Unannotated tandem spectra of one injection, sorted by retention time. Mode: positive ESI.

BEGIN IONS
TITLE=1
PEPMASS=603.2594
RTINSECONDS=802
365.131 999
366.131 310
337.107 221
261.112 111
265.134 83
523.818 78
395.958 76
404.859 73
419.200 70
402.864 69
270.865 67
166.025 63
222.903 63
243.097 62
322.830 62
122.054 60
523.677 58
533.751 57
389.835 56
305.812 53
299.857 51
367.140 50
301.289 49
428.110 46
164.924 46
340.872 45
END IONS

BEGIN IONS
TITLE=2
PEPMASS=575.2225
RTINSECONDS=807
337.104 999
365.132 706
261.104 438
338.108 195
366.140 152
254.930 71
254.907 49
221.046 48
262.108 47
233.082 46
259.092 46
517.752 41
365.088 40
452.770 39
330.876 39
537.665 38
473.860 35
461.893 33
476.792 33
285.075 32
325.196 32
404.906 32
442.875 32
443.170 31
564.010 30
248.898 30
384.101 30
523.943 30
214.893 29
263.166 29
484.944 29
263.111 28
458.395 28
436.878 27
451.750 27
306.917 26
END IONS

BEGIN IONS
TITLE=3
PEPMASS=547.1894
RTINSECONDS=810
337.102 999
338.109 189
399.071 130
233.073 121
339.105 89
249.038 45
214.910 43
371.083 41
400.143 37
418.087 37
113.960 34
260.978 33
401.076 33
389.213 33
288.946 32
84.954 30
197.010 30
234.080 30
105.029 28
136.925 28
362.109 28
261.105 28
358.904 27
237.143 26
248.906 26
179.141 25
280.938 25
179.000 24
288.005 23
347.851 23
414.113 23
518.248 23
218.974 22
389.097 22
428.814 22
285.064 21
END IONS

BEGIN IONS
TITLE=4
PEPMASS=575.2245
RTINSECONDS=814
337.103 999
365.131 466
338.103 233
261.107 223
366.135 79
233.076 47
318.807 44
414.830 43
334.840 42
245.951 41
337.062 41
339.112 38
417.101 37
105.031 36
513.267 36
390.762 35
434.068 35
510.848 34
250.937 32
261.199 31
264.103 30
517.080 30
267.039 30
517.765 30
550.194 30
191.006 29
399.069 28
400.774 27
563.713 27
234.077 26
END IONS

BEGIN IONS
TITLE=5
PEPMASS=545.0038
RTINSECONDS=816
337.103 999
338.101 178
417.084 159
233.077 148
215.023 80
149.056 77
285.063 73
418.091 73
466.258 66
399.072 59
274.904 57
333.400 53
512.198 51
371.077 51
383.106 50
202.893 49
234.070 45
470.669 45
326.816 44
435.260 44
325.146 43
354.802 43
239.995 39
389.115 39
409.072 39
543.158 39
486.894 38
362.788 37
462.712 37
543.248 37
267.063 35
400.081 35
419.083 34
477.033 33
355.121 32
467.736 30
END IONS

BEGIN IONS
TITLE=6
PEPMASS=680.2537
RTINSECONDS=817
365.134 999
337.102 551
366.138 246
338.106 150
367.143 23
243.096 15
339.106 14
366.052 14
535.114 13
433.989 12
517.106 11
365.219 11
END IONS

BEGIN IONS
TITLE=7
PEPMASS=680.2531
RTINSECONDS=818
365.134 999
337.103 387
366.135 219
338.104 97
339.107 21
367.145 20
365.291 14
438.059 12
548.739 11
END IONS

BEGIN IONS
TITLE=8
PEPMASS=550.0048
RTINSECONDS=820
337.102 999
338.108 186
233.078 160
526.987 94
133.965 60
151.976 58
339.110 48
458.938 38
115.955 36
471.344 36
378.727 32
309.123 31
527.483 31
412.812 31
525.774 31
167.995 30
234.076 30
545.969 30
315.941 29
166.943 29
459.177 28
365.129 27
149.056 27
387.045 27
508.267 27
533.041 27
338.201 26
487.982 26
117.954 26
281.008 26
283.111 25
517.093 24
468.960 23
419.161 22
531.061 22
547.034 22
END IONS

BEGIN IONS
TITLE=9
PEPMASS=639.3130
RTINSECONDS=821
325.199 999
337.101 493
326.195 207
338.109 124
570.730 91
105.030 87
399.083 87
325.260 70
383.084 70
597.702 65
559.056 65
269.125 64
579.729 63
178.996 61
581.000 61
149.936 60
419.910 56
595.980 52
343.215 50
302.990 49
174.083 48
303.826 48
382.188 48
600.700 46
END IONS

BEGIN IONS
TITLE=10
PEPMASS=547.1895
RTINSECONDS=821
337.103 999
338.104 202
233.071 69
339.114 55
133.965 49
115.958 46
458.703 42
213.115 40
149.056 38
400.069 37
253.004 36
417.073 36
445.099 33
414.007 28
252.901 28
350.967 28
127.029 27
389.940 26
116.959 26
440.955 26
379.803 26
392.858 26
538.717 25
432.683 25
330.766 24
474.961 23
250.918 23
415.756 22
461.760 22
149.928 21
270.033 21
357.203 21
384.813 21
204.897 21
329.983 21
227.000 20
END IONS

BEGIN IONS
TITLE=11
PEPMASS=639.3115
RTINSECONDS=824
325.196 999
337.101 541
326.197 172
269.133 83
338.107 82
400.927 80
578.878 65
149.052 60
585.729 58
296.892 57
401.065 57
267.062 56
513.159 54
284.884 53
381.092 53
394.743 52
409.132 52
405.016 50
243.998 49
337.062 49
531.650 48
492.732 46
445.744 42
285.871 41
588.723 41
END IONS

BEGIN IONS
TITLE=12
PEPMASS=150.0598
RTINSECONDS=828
105.028 999
135.099 124
77.038 104
134.068 80
136.104 67
90.898 66
133.952 53
91.899 48
END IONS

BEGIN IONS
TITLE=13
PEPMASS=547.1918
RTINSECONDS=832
337.103 999
338.106 137
233.076 112
115.958 26
460.215 24
337.300 23
224.978 23
134.966 20
197.018 20
503.259 19
149.051 18
399.079 18
301.922 18
114.961 18
471.687 17
215.021 17
202.968 17
460.677 17
507.486 15
526.061 15
324.933 15
350.980 14
308.948 13
192.947 13
348.830 13
370.194 13
317.001 12
444.896 12
END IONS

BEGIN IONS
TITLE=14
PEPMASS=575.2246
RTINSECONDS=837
337.103 999
365.135 999
261.108 605
233.073 218
262.114 166
339.105 164
338.104 145
366.135 121
513.030 76
500.956 68
554.730 65
476.327 65
233.112 64
496.215 62
184.060 61
472.903 59
445.907 57
489.093 52
515.211 52
405.975 51
214.910 51
252.004 51
427.081 51
384.956 50
311.058 49
347.006 49
267.050 48
223.096 46
376.952 46
284.265 45
325.200 45
423.139 45
382.052 44
256.995 43
477.836 41
389.034 41
END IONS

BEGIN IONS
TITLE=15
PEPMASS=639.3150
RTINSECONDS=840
337.102 999
325.193 936
338.106 236
326.193 118
325.369 114
372.901 71
163.070 69
325.327 69
356.197 65
430.806 60
378.089 59
391.081 59
215.022 57
325.892 57
267.049 55
596.660 55
617.672 55
240.935 53
601.043 52
405.021 51
END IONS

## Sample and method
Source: Homo sapiens
Mass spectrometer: maXis
Study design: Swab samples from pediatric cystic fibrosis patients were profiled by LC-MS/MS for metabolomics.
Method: maXis LC-MS/MS
Clinical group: pediatric cystic fibrosis
Project: Pediatric CF samples
